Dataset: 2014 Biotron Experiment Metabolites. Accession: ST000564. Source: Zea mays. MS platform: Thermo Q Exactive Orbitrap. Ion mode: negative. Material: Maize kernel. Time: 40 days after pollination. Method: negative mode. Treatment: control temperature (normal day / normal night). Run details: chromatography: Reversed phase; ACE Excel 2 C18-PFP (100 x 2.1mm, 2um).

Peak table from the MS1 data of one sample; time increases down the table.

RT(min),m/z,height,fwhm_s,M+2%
0.21,232.9142,9.9e4,32,-
0.21,178.9489,8.4e4,32,-
0.21,170.9442,5.1e4,32,-
0.21,368.8893,4.4e4,32,-
0.21,112.9725,3.6e4,2,-
0.22,372.9014,5.8e4,32,-
0.25,176.9600,4.9e4,32,-
0.25,162.9082,3.7e4,31,-
0.26,220.9655,3.0e4,32,-
0.27,300.9021,6.1e4,32,-
0.28,175.9593,1.3e5,33,-
0.28,202.9608,3.0e4,33,-
0.28,112.9822,4.9e4,18,-
0.29,304.9138,1.1e5,32,-
0.31,248.9090,6.4e4,32,-
0.32,118.9925,4.3e4,6,-
0.32,254.9262,1.0e5,32,-
0.33,146.9466,8.8e4,31,-
0.33,92.9744,3.1e4,35,-
0.35,170.9415,2.5e5,34,-
0.35,188.9124,1.4e5,32,-
0.35,199.9356,8.5e4,34,-
0.35,128.9472,4.6e4,34,-
0.35,96.9597,1.6e5,21,-
0.35,112.9724,3.9e4,11,-
0.36,201.9322,3.4e4,33,-
0.37,396.8814,3.3e4,32,-
0.37,222.9196,4.6e4,33,-
0.37,376.9014,4.3e4,28,-
0.38,173.9369,5.0e4,33,-
0.38,133.0142,4.3e4,29,-
0.38,188.9074,6.9e4,31,-
0.38,190.9043,3.1e4,32,-
0.39,194.9664,2.9e4,32,-
0.40,446.9059,6.0e4,32,-
0.40,452.9228,4.2e4,31,-
0.40,154.9959,3.4e4,27,-
0.43,370.8841,2.9e4,31,-
0.44,424.9192,5.3e4,28,-
0.44,220.9390,1.1e5,33,-
0.44,200.9329,9.7e4,33,-
0.44,266.9232,8.9e4,35,-
0.44,201.9683,4.6e4,30,-
0.44,176.9520,3.2e4,32,-
0.44,266.9052,2.9e4,31,-
0.45,112.9723,3.3e4,6,-
0.46,186.9647,4.8e4,30,-
0.47,235.9260,4.0e4,37,-
0.47,238.8916,1.5e5,34,-
0.47,384.9347,1.1e5,32,-
0.47,220.9235,3.5e4,31,-
0.49,164.9474,7.2e4,33,-
0.49,256.9004,3.9e4,32,-
0.49,202.9411,3.0e4,23,-
0.50,226.9272,9.3e4,33,-
0.50,170.9214,6.1e4,29,-
0.50,318.8294,4.8e4,33,-
0.51,196.9409,1.3e5,35,-
0.51,150.9628,4.2e4,30,-
0.51,272.8896,3.4e4,30,-
0.51,316.9478,2.7e5,32,-
0.51,96.9597,1.7e5,11,-
0.51,224.9628,1.1e5,28,-
0.52,306.9258,1.0e5,30,-
0.52,262.9354,7.3e4,30,-
0.52,128.9805,5.3e4,30,-
0.52,402.8983,4.2e4,32,-
0.52,418.9020,3.9e4,29,-
0.52,144.9917,3.7e4,10,-
0.53,218.9458,1.6e5,29,-
0.53,208.9167,3.3e4,32,-
0.53,166.9076,3.3e4,32,-
0.54,84.9902,1.2e5,32,-
0.54,228.9596,8.0e4,29,-
0.54,176.9358,2.2e5,34,-
0.54,113.9887,1.7e5,34,-
0.54,178.9576,7.1e4,31,-
0.54,142.9960,2.9e4,32,-
0.55,316.9056,2.9e4,27,-
0.56,334.9107,1.3e5,33,-
0.56,308.9148,8.7e4,29,-
0.56,171.9410,7.2e4,34,-
0.56,322.9130,4.4e4,32,-
0.57,197.9398,1.4e5,34,-
0.57,90.9927,5.1e4,3,-
0.57,204.9017,4.2e4,33,-
0.57,246.9448,1.6e5,28,-
0.57,248.9183,1.0e5,33,-
0.57,174.9339,5.0e4,33,-
0.57,302.8984,3.0e4,5,-
0.58,232.9444,1.4e5,33,-
0.58,172.9403,7.1e4,31,-
0.58,199.9399,4.0e4,33,-
0.58,242.9057,3.4e4,31,-
0.58,240.9282,1.4e5,29,-
0.58,154.9465,6.3e4,34,-
0.58,328.8937,4.8e4,32,-
0.58,284.9171,4.3e4,25,-
0.58,286.9333,3.3e4,26,-
0.59,378.9174,1.6e5,32,-
0.59,196.9205,1.1e5,30,-
0.59,208.9466,6.9e4,30,-
0.59,198.9178,5.4e4,33,-
0.59,260.8731,4.2e4,32,-
0.60,312.9420,1.6e5,30,-
0.60,142.9749,3.1e4,27,-
0.60,152.9585,7.6e4,31,-
0.61,189.8889,4.1e4,24,-
0.61,118.9926,3.8e4,13,-
0.63,132.9811,1.3e5,1,-
0.63,336.9414,5.4e4,2,-
0.63,330.9243,3.2e4,3,-
0.63,128.8780,4.8e4,3,-
0.63,352.9102,4.4e4,3,-
0.63,360.9249,3.5e4,3,-
0.63,492.8970,2.9e4,2,-
0.64,160.8417,1.6e5,2,-
0.64,170.8705,1.2e5,3,-
0.64,284.9237,9.4e4,3,-
0.64,268.9530,9.0e4,7,-
0.64,172.8676,9.0e4,4,-
0.64,126.8810,8.7e4,3,-
0.64,164.8358,6.7e4,2,-
0.64,300.9194,6.2e4,3,-
0.64,402.9254,4.9e4,2,-
0.64,368.9059,3.3e4,3,-
0.64,362.9409,2.5e5,4,14
0.64,174.8290,1.5e5,3,-
0.64,162.8389,1.3e5,2,-
0.64,292.9374,1.2e5,4,19
0.64,278.9367,6.5e4,4,-
0.64,238.9638,3.0e4,4,-
0.65,180.8619,2.3e5,3,-
0.65,232.9317,1.5e5,4,-
0.65,382.9347,1.3e5,3,-
0.65,476.9206,1.3e5,3,-
0.65,218.9342,1.0e5,4,-
0.65,312.9301,7.9e4,3,-
0.65,430.9272,7.1e4,4,-
0.65,240.9597,6.1e4,3,-
0.65,176.8261,5.8e4,3,-
0.65,164.9347,4.8e4,4,-
0.65,146.9342,4.1e4,3,-
0.65,450.9220,3.4e4,3,-
0.65,136.8720,2.7e5,3,-
0.65,314.9466,1.5e5,3,-
0.65,312.9170,1.5e5,3,-
0.65,268.9400,6.7e4,4,-
0.65,222.9344,6.6e4,4,-
0.65,458.9030,6.3e4,2,-
0.65,380.9034,5.8e4,3,-
0.65,330.9176,4.9e4,4,-
0.65,352.8964,4.4e4,2,-
0.65,210.9404,4.1e4,3,-
0.65,155.9790,3.9e4,4,-
0.65,232.9227,3.0e4,3,-
0.66,200.9525,3.0e5,3,13
0.66,131.9843,2.7e5,4,-
0.66,338.9299,1.9e5,3,29
0.66,278.9246,1.2e5,3,34
0.66,164.9443,9.8e4,4,-
0.66,120.9547,8.2e4,4,-
0.66,102.9884,7.4e4,4,-
0.66,236.9309,6.7e4,3,-
0.66,234.9348,5.7e4,2,-
0.66,184.8576,5.6e4,3,-
0.66,524.9117,5.5e4,2,-
0.66,128.9681,5.4e4,3,-
0.66,152.9441,4.6e4,3,-
0.66,354.8921,4.1e4,2,-
0.66,426.8829,3.9e4,2,-
0.66,332.9141,3.9e4,3,-
0.66,238.9283,3.7e4,2,-
0.66,494.9197,3.7e4,2,-
0.66,497.9162,3.4e4,2,-
0.66,86.9933,3.2e4,2,-
0.66,392.9047,3.2e4,2,-
0.66,184.9576,3.1e4,3,-
0.66,608.8996,3.0e4,1,-
0.67,210.9497,2.8e5,4,17
0.67,454.9266,2.7e5,2,42
0.67,426.9320,2.3e5,2,80
0.67,322.9407,2.1e5,3,26
0.67,247.9597,2.1e5,3,-
0.67,248.9566,1.9e5,2,-
0.67,360.9393,1.5e5,2,-
0.67,522.9140,1.2e5,2,-
0.67,500.9189,1.1e5,2,-
0.67,472.9250,1.1e5,2,96
0.67,542.9100,1.0e5,2,53
0.67,384.9234,9.9e4,2,-
0.67,314.9333,9.1e4,2,32
0.67,540.9116,9.0e4,2,-
0.67,138.8690,8.5e4,3,-
0.67,502.9175,8.4e4,2,-
0.67,418.8888,8.3e4,2,40
0.67,312.9509,8.1e4,3,-
0.67,192.9393,7.7e4,3,-
0.67,406.9183,7.1e4,3,-
0.67,202.9683,7.1e4,3,-
0.67,361.9412,6.8e4,2,-
0.67,501.9200,6.3e4,2,-
0.67,475.9217,6.2e4,1,-
0.67,376.9088,5.8e4,2,-
0.67,452.9103,5.7e4,2,-
0.67,346.9114,5.5e4,3,-
0.67,541.9130,5.3e4,2,-
0.67,400.9004,5.0e4,2,-
0.67,477.9215,4.7e4,2,-
0.67,380.9260,4.4e4,2,-
0.67,610.8965,4.0e4,2,-
0.67,175.9686,3.6e4,4,-
0.67,478.9190,3.5e4,3,-
0.67,516.8953,3.4e4,2,-
0.67,313.9525,3.3e4,2,-
0.67,382.9069,2.9e4,2,-
0.67,196.9070,2.9e4,4,-
0.67,134.8753,2.4e5,3,-
0.67,402.9151,2.1e5,2,-
0.67,178.8651,2.0e5,3,-
0.67,276.9535,1.8e5,3,-
0.67,157.9636,1.6e5,3,-
0.67,304.8708,1.0e5,2,-
0.67,312.9032,1.0e5,2,-
0.67,182.8595,8.5e4,3,-
0.67,523.9155,7.9e4,2,-
0.67,314.9000,7.8e4,2,-
0.67,358.9444,7.3e4,2,-
0.67,306.8686,7.2e4,2,-
0.67,276.9133,7.1e4,3,-
0.67,286.9179,7.0e4,4,-
0.67,200.9194,7.0e4,4,-
0.67,385.9244,5.9e4,1,-
0.67,284.9081,5.7e4,2,-
0.67,138.8711,5.6e4,3,-
0.67,336.9155,5.5e4,2,-
0.67,496.9164,5.5e4,2,-
0.67,590.9014,5.4e4,2,-
0.67,380.9383,5.0e4,3,-
0.67,286.9048,5.0e4,2,-
0.67,278.8740,4.5e4,2,-
0.67,278.9079,4.5e4,4,-
0.67,459.9046,4.2e4,2,-
0.67,359.9449,3.5e4,1,-
0.67,289.9488,3.3e4,2,-
0.67,278.9154,2.9e4,2,-
0.68,154.9328,1.3e5,3,-
0.68,538.8890,1.0e5,1,-
0.68,302.8737,1.0e5,2,-
0.68,470.9026,9.9e4,2,-
0.68,188.8938,9.6e4,3,-
0.68,276.8761,6.8e4,2,-
0.68,274.8791,6.6e4,2,-
0.68,472.8999,5.4e4,2,-
0.68,558.8849,5.1e4,1,-
0.68,202.9183,4.9e4,4,-
0.68,110.9428,4.4e4,3,-
0.68,129.9363,3.9e4,3,-
0.68,556.8859,3.8e4,1,-
0.68,486.8765,3.2e4,2,-
0.68,426.9043,1.7e5,1,-
0.68,150.9826,1.5e5,1,-
0.68,198.9227,1.2e5,4,-
0.68,554.8625,1.2e5,2,-
0.68,492.8946,1.1e5,1,-
0.68,354.9044,8.0e4,2,-
0.68,444.9023,7.5e4,1,-
0.68,372.8963,7.2e4,2,-
0.68,181.9767,6.1e4,1,-
0.68,471.9033,5.6e4,2,-
0.68,560.8822,4.3e4,1,-
0.69,378.9140,2.8e5,1,-
0.69,240.9242,2.5e5,2,-
0.69,524.8418,2.1e5,1,46
0.69,508.8691,1.9e5,1,-
0.69,592.8302,1.4e5,1,-
0.69,456.8576,1.1e5,1,-
0.69,414.8814,1.0e5,1,-
0.69,232.9106,1.0e5,1,-
0.69,308.9118,9.1e4,1,-
0.69,510.8659,8.9e4,1,-
0.69,462.8764,8.7e4,1,-
0.69,316.8716,6.1e4,1,-
0.69,238.9082,6.1e4,1,-
0.69,416.8808,5.8e4,1,-
0.69,368.8888,5.4e4,2,-
0.69,392.8722,5.4e4,1,-
0.69,284.9277,4.9e4,1,-
0.69,248.9053,4.8e4,1,-
0.69,418.9001,4.1e4,1,-
0.69,258.9168,2.8e5,3,-
0.69,478.8503,2.4e5,2,32
0.69,562.8121,1.9e5,2,44
0.69,608.8052,1.6e5,1,-
0.69,324.8851,1.3e5,2,-
0.69,408.8466,8.5e4,2,-
0.69,114.9363,7.0e4,2,-
0.69,300.9007,7.0e4,2,-
0.69,692.7648,6.9e4,1,-
0.69,546.8363,6.4e4,1,-
0.69,452.8508,5.4e4,2,-
0.69,630.7980,5.3e4,1,-
0.69,694.7662,5.2e4,1,-
0.69,500.8446,5.0e4,2,-
0.69,400.8329,4.8e4,1,-
0.69,584.8040,4.1e4,2,-
0.69,386.8585,2.9e4,2,-
0.70,578.7848,2.9e5,2,46
0.70,264.9342,2.9e5,4,-
0.70,348.8950,2.5e5,3,-
0.70,342.8781,1.5e5,3,-
0.70,646.7725,1.3e5,2,-
0.70,278.8926,1.1e5,3,-
0.70,468.8230,1.0e5,2,-
0.70,730.7359,1.0e5,2,52
0.70,384.8626,9.8e4,2,-
0.70,358.8506,9.3e4,3,-
0.70,648.7700,7.4e4,2,-
0.70,814.6967,7.0e4,2,-
0.70,414.8572,6.9e4,2,-
0.70,274.8898,6.5e4,3,-
0.70,366.8579,6.0e4,2,-
0.70,338.8558,5.6e4,3,-
0.70,816.6925,4.6e4,2,-
0.70,330.8959,4.5e4,2,-
0.70,714.7598,4.3e4,2,-
0.70,636.7472,4.2e4,1,-
0.70,552.7847,4.2e4,2,-
0.70,470.8225,3.9e4,2,-
0.70,434.8553,3.7e4,2,-
0.70,668.7662,2.9e4,2,-
0.70,126.9440,2.5e5,10,-
0.70,662.7465,2.0e5,2,57
0.70,432.8563,1.6e5,4,-
0.70,516.8178,1.5e5,3,-
0.70,426.8400,1.5e5,3,-
0.70,746.7085,1.3e5,2,64
0.70,600.7782,1.2e5,3,-
0.70,344.8900,1.1e5,5,-
0.70,442.8115,1.0e5,3,-
0.70,830.6727,9.3e4,2,-
0.70,684.7405,8.8e4,3,-
0.70,362.8542,8.2e4,3,-
0.70,832.6686,7.7e4,2,-
0.70,914.6303,4.8e4,2,-
0.70,602.7761,4.7e4,3,-
0.70,770.7015,4.6e4,2,-
0.70,446.8157,4.0e4,2,-
0.70,898.6554,3.9e4,1,-
0.70,936.6249,3.8e4,2,-
0.70,518.8159,3.7e4,3,-
0.70,530.7763,3.7e4,2,-
0.70,492.8093,3.7e4,1,-
0.70,460.7734,2.9e4,2,-
0.70,596.7606,2.9e4,2,-
0.70,366.8450,2.8e4,2,-
0.71,378.8280,2.1e5,3,-
0.71,294.8666,2.0e5,3,-
0.71,462.7896,9.5e4,3,-
0.71,510.8001,8.9e4,3,-
0.71,472.8424,7.9e4,3,-
0.71,338.9884,7.3e4,2,-
0.71,594.7619,6.9e4,2,-
0.71,872.6332,5.0e4,1,-
0.71,197.9502,4.6e4,3,-
0.71,854.6634,4.5e4,2,-
0.71,678.7247,4.3e4,2,-
0.71,916.6301,4.2e4,1,-
0.71,762.6847,3.6e4,2,-
0.71,332.8577,3.6e4,1,-
0.71,938.6188,3.0e4,1,-
0.72,784.6756,2.8e5,2,67
0.72,868.6388,1.8e5,2,59
0.72,968.5718,1.2e5,2,-
0.72,164.9472,9.4e4,1,-
0.72,768.7039,8.8e4,2,-
0.72,952.5993,8.5e4,2,-
0.72,546.7513,6.6e4,3,-
0.72,852.6647,5.9e4,2,-
0.72,620.7494,5.2e4,2,-
0.72,686.7385,5.0e4,2,-
0.72,793.6630,4.4e4,2,-
0.72,834.6400,4.1e4,1,-
0.72,972.5678,3.9e4,1,-
0.72,788.6724,3.7e4,2,-
0.72,428.8377,3.5e4,3,-
0.72,843.6275,3.4e4,1,-
0.72,248.8959,3.4e4,3,-
0.72,386.7993,2.5e5,2,-
0.72,884.6119,2.2e5,2,83
0.72,552.7633,1.7e5,2,-
0.72,384.8389,1.5e5,3,-
0.72,304.8365,1.4e5,2,-
0.72,286.8644,1.4e5,2,-
0.72,468.8010,1.2e5,2,-
0.72,388.7972,1.0e5,2,-
0.72,218.8769,9.9e4,2,-
0.72,636.7236,9.9e4,2,-
0.72,970.5702,9.2e4,2,-
0.72,720.6850,8.6e4,2,-
